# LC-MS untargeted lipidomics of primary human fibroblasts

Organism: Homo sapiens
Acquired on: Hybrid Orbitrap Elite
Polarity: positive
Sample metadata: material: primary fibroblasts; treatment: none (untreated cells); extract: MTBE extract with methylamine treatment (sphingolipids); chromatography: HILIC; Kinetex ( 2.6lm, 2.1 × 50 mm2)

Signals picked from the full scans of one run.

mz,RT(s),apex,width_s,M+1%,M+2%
280.263,50,1.4e6,4,18,-
563.551,50,1.4e6,3,24,-
579.583,50,1.3e6,3,27,-
242.248,50,9.6e5,3,14,-
284.295,50,7.9e5,3,13,-
537.535,50,6.0e5,3,23,-
292.227,50,5.0e5,3,8,-
310.310,50,4.6e5,3,18,-
577.566,50,4.6e5,3,30,-
308.295,50,3.9e5,4,-,-
553.566,50,3.2e5,3,28,-
298.315,50,2.6e5,3,-,-
511.519,50,1.6e5,2,-,-
279.232,50,1.3e5,5,-,-
549.534,50,1.3e5,3,34,-
581.598,50,1.3e5,3,-,-
298.318,50,1.2e5,3,-,-
607.614,50,1.2e5,3,-,-
236.165,50,1.1e5,3,-,-
290.211,50,1.1e5,2,-,-
525.534,50,1.0e5,2,-,-
387.193,50,9.9e4,3,-,-
338.342,50,9.1e4,3,-,-
266.248,50,6.2e4,5,-,-
312.326,50,6.0e4,4,-,-
605.598,50,5.8e4,3,-,-
262.217,50,4.4e4,5,-,-
354.348,50,4.2e4,4,-,-
575.550,50,3.4e4,6,-,-
312.290,50,4.2e5,3,16,-
325.293,50,3.6e5,3,-,-
320.256,50,2.7e5,8,17,-
310.274,50,2.4e5,3,15,-
327.309,50,1.8e5,3,-,-
307.263,50,1.4e5,2,-,-
561.535,50,1.3e5,2,36,-
387.180,50,1.3e5,3,-,-
281.248,50,1.2e5,2,-,-
340.285,50,1.2e5,4,-,-
284.258,50,1.1e5,2,-,-
